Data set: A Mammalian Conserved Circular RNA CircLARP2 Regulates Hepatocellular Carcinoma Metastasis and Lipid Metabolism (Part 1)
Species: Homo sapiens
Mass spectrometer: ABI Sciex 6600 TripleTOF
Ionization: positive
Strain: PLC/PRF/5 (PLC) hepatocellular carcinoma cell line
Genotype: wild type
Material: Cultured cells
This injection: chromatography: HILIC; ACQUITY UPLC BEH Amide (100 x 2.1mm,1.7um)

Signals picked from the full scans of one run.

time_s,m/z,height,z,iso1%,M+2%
373,456.074,4.1e3,-,-,-
373,417.232,1.4e4,-,-,-
373,535.524,4.7e3,1,34,-
373,794.795,3.9e3,-,-,-
373,1086.293,2.8e3,-,-,-
373,534.179,2.5e3,-,-,-
374,261.115,1.2e4,-,-,-
374,240.096,9.7e3,-,-,-
374,513.607,7.6e3,-,-,-
374,272.124,5.9e3,-,-,-
374,573.137,4.3e3,-,-,-
374,403.214,4.2e3,-,-,-
374,258.895,4.1e3,-,-,-
374,791.819,3.9e3,-,-,-
374,189.121,2.9e3,-,-,-
374,526.197,2.8e3,-,-,-
374,662.737,3.3e3,-,-,-
374,124.996,2.9e3,-,-,-
375,666.245,1.2e4,2,45,-
375,302.071,5.0e3,-,-,-
375,820.287,2.9e3,-,-,-
375,356.078,2.6e3,-,-,-
376,523.198,9.5e3,-,-,-
376,802.286,5.2e3,1,38,-
376,541.200,5.1e3,-,-,-
376,556.171,2.3e3,-,-,-
376,292.101,8.9e3,-,-,-
376,545.174,6.1e3,-,-,-
376,540.206,6.1e3,-,-,-
376,279.228,4.9e3,-,-,-
376,868.274,3.0e3,1,66,-
376,1064.313,2.8e3,-,-,-
376,192.031,2.7e3,-,-,-
376,98.975,2.5e3,-,-,-
376,1087.300,2.5e3,-,-,-
377,284.107,1.5e4,-,-,-
377,550.116,1.3e4,-,-,-
377,274.090,9.1e3,-,-,-
377,1107.600,8.4e3,1,48,19
377,313.097,8.2e3,-,-,-
377,161.133,6.1e3,-,-,-
377,283.110,5.4e3,-,-,-
377,845.169,3.0e3,-,-,-
377,542.249,2.8e3,-,-,-
378,284.103,1.9e4,-,-,-
378,528.135,1.4e4,-,-,-
378,829.196,9.9e3,1,44,-
378,807.217,9.9e3,-,-,-
378,288.227,5.6e3,-,-,-
378,226.085,4.4e3,-,-,-
378,1107.618,4.2e3,1,94,38
378,386.198,3.1e3,-,-,-
378,611.179,3.1e3,-,-,-
378,785.230,3.1e3,-,-,-
378,287.007,7.2e3,-,-,-
378,227.044,4.8e3,-,-,-
378,146.026,4.2e3,-,-,-
378,261.142,3.9e3,-,-,-
378,358.193,3.8e3,-,-,-
378,432.217,3.4e3,-,-,-
378,85.908,3.3e3,-,-,-
378,295.153,2.9e3,-,-,-
378,590.290,2.8e3,-,-,-
379,182.081,7.5e3,1,23,-
379,572.094,5.4e3,-,-,-
379,612.187,5.1e3,-,-,-
379,211.145,4.9e3,-,-,-
379,459.277,4.7e3,-,-,-
379,371.194,4.4e3,-,-,-
379,288.231,4.3e3,-,-,-
379,166.054,4.2e3,-,-,-
379,429.240,3.7e3,-,-,-
379,632.146,3.6e3,-,-,-
379,111.091,3.3e3,-,-,-
379,247.163,2.5e3,-,-,-
380,333.103,1.7e4,1,14,-
380,285.154,1.6e4,-,-,-
380,375.193,1.0e4,-,-,-
380,274.185,1.0e4,-,-,-
380,162.112,8.4e3,-,-,-
380,802.070,8.1e3,3,175,-
380,809.732,7.0e3,-,-,-
380,602.309,6.3e3,-,-,-
380,109.075,5.9e3,-,-,-
380,831.395,4.7e3,-,-,-
380,816.727,4.4e3,3,100,-
380,304.162,4.2e3,-,-,-
380,810.063,4.0e3,-,-,-
380,299.067,3.8e3,-,-,-
380,165.053,2.5e3,-,-,-
380,517.273,2.3e3,-,-,-
380,910.432,2.3e3,-,-,-
380,269.110,1.7e4,1,22,-
380,188.033,1.0e4,-,-,-
380,159.075,6.8e3,-,-,-
380,658.343,6.4e3,1,42,-
380,236.993,5.9e3,-,-,-
380,531.320,5.7e3,1,30,-
380,399.146,5.4e3,-,-,-
380,809.408,5.0e3,-,-,-
380,477.166,4.7e3,-,-,-
380,810.073,4.5e3,-,-,-
380,657.319,4.2e3,2,70,-
380,669.339,4.0e3,-,-,-
380,176.102,3.5e3,-,-,-
380,265.111,3.5e3,-,-,-
380,556.238,3.3e3,-,-,-
380,371.188,3.2e3,-,-,-
380,402.241,3.1e3,-,-,-
380,349.075,3.0e3,-,-,-
380,306.059,2.8e3,-,-,-
380,407.108,2.7e3,-,-,-
380,825.386,2.6e3,-,-,-
380,226.079,2.5e3,-,-,-
380,266.115,2.4e3,-,-,-
380,725.462,2.2e3,-,-,-
381,383.114,1.4e4,1,24,-
381,232.168,9.8e3,-,-,-
381,244.129,8.5e3,-,-,-
381,118.085,7.0e3,-,-,-
381,824.058,5.1e3,3,140,-
381,285.082,4.7e3,-,-,-
381,214.057,4.2e3,-,-,-
381,533.299,4.0e3,1,36,-
381,284.076,3.7e3,-,-,-
381,602.057,3.5e3,2,76,-
381,986.456,3.0e3,-,-,-
381,354.074,2.9e3,-,-,-
381,279.035,2.8e3,-,-,-
381,668.311,2.7e3,2,109,-
381,484.111,2.7e3,-,-,-
381,853.389,2.7e3,-,-,-
381,116.072,2.6e3,-,-,-
381,516.308,2.3e3,-,-,-
381,918.094,2.3e3,-,-,-
381,212.101,2.2e3,-,-,-
382,192.072,2.0e4,1,12,-
382,457.142,1.1e4,-,-,-
382,646.332,7.6e3,2,56,-
382,403.058,7.1e3,-,-,-
382,338.095,6.5e3,-,-,-
382,219.024,4.5e3,-,-,-
382,635.321,4.0e3,1,40,-
382,468.251,3.8e3,-,-,-
382,125.088,3.3e3,-,-,-
382,470.304,3.2e3,-,-,-
382,473.112,2.9e3,-,-,-
382,686.333,2.8e3,2,77,-
382,555.281,2.4e3,-,-,-
382,403.064,5.5e3,-,-,-
382,227.111,5.4e3,-,-,-
382,72.080,5.4e3,-,-,-
382,702.342,4.2e3,-,-,-
382,318.166,3.7e3,-,-,-
382,200.040,3.6e3,-,-,-
383,194.032,5.1e3,-,-,-
383,447.269,3.6e3,-,-,-
383,206.055,2.7e3,-,-,-
384,446.269,1.5e4,1,23,-
384,175.117,1.3e4,1,12,-
384,533.100,6.0e3,-,-,-
384,343.158,5.2e3,-,-,-
384,278.150,3.7e3,-,-,-
384,626.080,3.4e3,-,-,-
384,416.258,3.1e3,-,-,-
384,487.294,3.0e3,-,-,-
384,608.324,2.6e3,2,54,-
384,349.145,2.5e3,-,-,-
384,770.135,2.4e3,-,-,-
385,367.063,1.9e4,1,17,36
385,260.024,1.9e4,1,7,-
385,275.998,7.8e3,-,-,-
385,754.160,7.5e3,1,29,-
385,991.199,4.4e3,-,-,-
385,385.126,4.1e3,1,29,-
385,337.145,3.7e3,-,-,-
385,766.042,3.5e3,-,-,-
385,449.029,3.5e3,-,-,-
385,424.174,2.7e3,-,-,-
385,345.222,2.7e3,-,-,-
385,775.365,2.3e3,-,-,-
385,195.001,2.0e4,-,-,-
385,750.072,1.8e4,-,-,-
385,987.109,1.7e4,1,26,15
385,431.117,1.4e4,-,-,-
385,475.080,1.3e4,1,14,-
385,703.404,1.2e4,2,46,-
385,513.035,9.6e3,1,17,-
385,315.166,8.3e3,-,-,-
385,453.099,8.1e3,-,-,-
385,176.991,7.8e3,-,-,-
385,965.116,6.6e3,1,28,21
385,712.114,5.9e3,-,-,-
385,859.367,4.9e3,1,49,28
385,728.084,4.1e3,-,-,-
385,949.144,4.0e3,-,-,-
385,229.119,4.0e3,-,-,-
385,470.307,3.9e3,1,30,-
385,1003.083,3.7e3,1,40,28
385,371.238,3.4e3,-,-,-
